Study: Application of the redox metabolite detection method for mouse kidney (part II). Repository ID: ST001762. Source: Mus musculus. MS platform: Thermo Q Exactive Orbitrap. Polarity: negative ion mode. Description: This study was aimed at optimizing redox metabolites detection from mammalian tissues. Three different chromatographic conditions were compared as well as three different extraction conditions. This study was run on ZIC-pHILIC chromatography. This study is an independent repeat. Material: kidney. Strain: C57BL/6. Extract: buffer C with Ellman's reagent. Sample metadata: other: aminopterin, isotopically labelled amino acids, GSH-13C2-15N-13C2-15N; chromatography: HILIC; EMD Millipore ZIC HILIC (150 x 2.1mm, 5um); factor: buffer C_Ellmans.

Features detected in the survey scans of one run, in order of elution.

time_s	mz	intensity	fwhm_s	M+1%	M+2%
634	457.888	1.0e5	14	-	-
634	274.981	1.0e5	6	-	-
634	335.043	9.9e4	10	-	-
634	230.015	9.3e4	17	-	-
634	226.039	8.8e4	17	-	-
634	379.008	8.2e4	7	-	-
635	358.102	4.2e5	12	16	-
635	672.941	1.5e5	11	-	-
635	574.963	1.4e5	10	-	-
635	268.983	1.3e5	14	-	-
635	261.007	1.2e5	12	-	-
636	196.895	1.1e6	15	-	-
636	286.919	6.9e5	200	-	-
636	334.880	6.4e5	13	-	-
636	230.991	3.5e5	12	-	-
636	118.952	2.9e5	20	-	-
636	158.925	2.7e5	11	-	-
636	455.925	2.5e5	14	-	-
636	196.951	2.5e5	15	-	-
636	152.927	2.3e5	17	-	-
636	578.960	2.0e5	30	-	-
636	314.993	1.9e5	12	-	-
636	369.082	1.9e5	11	-	-
636	291.012	1.9e5	12	-	-
636	298.024	1.7e5	20	-	-
636	694.924	1.7e5	11	-	-
636	178.940	1.6e5	11	-	-
636	238.977	1.4e5	7	-	-
636	178.884	1.4e5	17	-	-
636	270.986	1.3e5	19	-	-
636	228.028	1.2e5	21	-	-
636	651.880	1.2e5	12	-	-
636	197.895	1.2e5	13	-	-
636	263.944	1.0e5	10	-	-
636	337.126	1.0e5	9	-	-
636	307.994	9.4e4	11	-	-
636	135.945	9.3e4	37	-	-
636	366.069	9.1e4	13	-	-
636	355.089	9.0e4	23	-	-
636	285.997	8.8e4	7	-	-
636	294.928	8.6e4	11	-	-
636	313.997	8.2e4	6	-	-
638	314.906	1.1e6	17	-	-
638	216.928	7.4e5	22	-	-
638	174.947	5.5e5	28	-	-
638	414.846	3.3e5	11	-	-
638	182.010	2.9e5	22	-	-
638	275.022	2.4e5	8	-	-
638	136.962	2.4e5	17	-	-
638	390.901	2.3e5	9	-	-
638	198.017	2.3e5	13	-	-
638	433.943	2.2e5	11	-	-
638	198.918	2.0e5	24	-	-
638	531.919	1.6e5	11	-	-
638	210.017	1.4e5	13	-	-
638	359.015	1.3e5	11	-	-
638	555.866	1.2e5	12	-	-
638	180.952	1.1e5	13	-	-
638	266.967	1.1e5	9	-	-
638	96.960	9.3e4	9	-	-
638	412.870	8.4e4	17	-	-
639	357.000	8.1e5	11	8	4
639	512.823	3.7e5	10	-	-
639	236.903	1.8e5	14	-	-
640	254.913	8.1e5	14	-	-
640	412.883	7.5e5	15	-	-
640	312.060	7.4e5	12	8	-
640	333.121	4.0e5	12	11	-
640	168.007	3.5e5	15	-	-
640	168.991	2.4e5	13	-	-
640	133.019	2.2e5	13	-	-
640	404.061	2.1e5	10	-	-
640	280.013	1.7e5	9	-	-
640	116.983	1.6e5	58	-	-
640	133.087	1.4e5	132	-	-
640	727.115	1.2e5	11	-	-
640	532.842	1.1e5	10	-	-
640	431.098	1.1e5	10	-	-
640	410.037	1.1e5	11	-	-
640	553.903	1.0e5	13	-	-
640	272.947	1.0e5	9	-	-
640	357.970	9.9e4	7	-	-
640	309.046	8.6e4	10	-	-
640	204.999	8.4e4	26	-	-
640	502.037	8.1e4	9	-	-
640	398.887	7.9e4	9	-	-
640	352.891	7.9e4	9	-	-
641	333.060	1.0e6	11	8	5
641	336.062	2.7e5	12	12	-
642	425.039	9.2e5	13	13	4
642	407.028	8.5e5	19	15	6
642	261.038	6.0e5	10	2	-
642	312.978	4.1e5	10	-	-
642	88.988	3.3e5	22	-	-
642	274.141	3.2e5	14	-	-
642	348.026	2.9e5	9	-	-
642	424.042	2.2e5	10	-	-
642	406.032	2.2e5	17	-	-
642	467.045	1.8e5	9	-	-
642	426.914	1.7e5	15	-	-
642	434.865	1.6e5	12	-	-
642	601.140	1.5e5	14	11	-
642	364.066	1.3e5	9	-	-
642	306.083	1.2e5	12	-	-
642	392.016	1.1e5	15	-	-
642	331.163	1.0e5	11	-	-
642	436.828	8.1e4	13	-	-
644	304.982	7.8e4	11	-	-
645	346.948	3.0e5	24	14	-
645	304.992	2.1e5	16	-	-
645	314.064	1.3e5	10	-	-
647	328.937	5.3e5	15	12	-
647	221.060	3.3e5	13	-	-
647	387.011	2.5e5	14	-	-
647	390.955	1.6e5	15	-	-
647	438.983	1.2e5	12	-	-
647	379.033	1.2e5	20	-	-
647	442.053	1.1e5	12	-	-
647	285.019	1.1e5	11	-	-
647	336.887	1.0e5	17	-	-
647	381.215	8.2e4	12	-	-
649	84.009	8.5e5	147	-	-
649	326.974	7.4e5	15	11	-
649	135.024	5.5e5	11	-	-
649	299.015	4.7e5	19	-	-
649	217.119	4.3e5	13	-	-
649	181.060	3.6e5	22	-	-
649	317.183	2.3e5	13	21	-
649	125.024	2.1e5	17	-	-
649	422.999	1.8e5	13	-	-
649	386.097	1.6e5	11	-	-
649	353.052	1.3e5	13	-	-
649	250.145	9.3e4	9	-	-
649	631.143	9.2e4	15	-	-
650	503.162	4.4e5	16	35	-
651	277.033	1.1e6	18	7	-
651	135.025	7.6e5	13	-	-
651	121.029	6.5e5	280	-	-
651	135.035	6.0e5	19	-	-
651	75.009	5.7e5	26	-	-
651	303.131	4.9e5	12	15	-
651	72.993	2.6e5	19	-	-
651	207.004	2.6e5	11	-	-
651	497.055	2.6e5	13	7	-
651	96.977	2.3e5	69	-	-
651	207.025	2.0e5	11	-	-
651	89.006	2.0e5	13	-	-
651	212.033	1.4e5	9	-	-
651	235.014	1.4e5	18	-	-
651	424.951	1.2e5	19	-	-
651	459.000	1.2e5	10	-	-
651	134.988	1.1e5	22	-	-
651	112.999	8.1e4	9	-	-
653	143.108	1.1e6	32	-	-
653	228.996	7.7e5	22	-	-
653	117.019	6.6e5	35	-	-
653	456.993	3.5e5	14	-	-
653	157.012	3.3e5	19	-	-
653	437.019	2.7e5	15	23	-
653	394.068	2.6e5	17	-	-
653	298.060	2.2e5	13	-	-
653	263.038	2.0e5	5	-	-
653	348.956	1.9e5	18	-	-
653	559.179	1.8e5	14	31	-
653	193.055	1.7e5	13	-	-
653	245.125	1.3e5	13	-	-
653	134.047	1.0e5	37	-	-
653	141.019	9.8e4	24	-	-
653	245.028	9.1e4	11	-	-
653	463.097	8.8e4	6	-	-
653	94.993	8.7e4	9	-	-
653	342.948	8.5e4	9	-	-
653	279.052	8.4e4	13	-	-
654	224.033	3.1e5	14	-	-
654	535.037	2.1e5	16	-	-
654	306.113	1.5e5	13	7	-
655	263.475	5.5e5	16	29	-
655	527.958	4.4e5	17	29	-
655	201.038	4.1e5	17	-	-
655	310.988	3.1e5	23	-	-
655	289.140	1.9e5	14	-	-
655	361.009	1.9e5	15	-	-
655	313.081	1.6e5	14	-	-
655	319.044	1.4e5	18	-	-
655	446.932	1.1e5	15	-	-
655	283.106	9.3e4	6	-	-
655	135.071	8.3e4	24	-	-
655	287.173	7.9e4	11	-	-
657	359.120	1.7e5	14	-	-
657	396.068	1.3e5	16	-	-
658	560.142	4.0e5	12	21	4
658	368.008	3.0e5	16	24	-
658	256.078	1.5e5	14	-	-
658	685.011	1.4e5	13	25	-
658	253.086	9.4e4	11	-	-
658	239.060	8.9e4	65	-	-
658	409.100	8.8e4	10	-	-
658	254.989	8.4e4	12	-	-
659	394.965	5.7e5	4	-	-
659	366.108	4.2e5	10	9	-
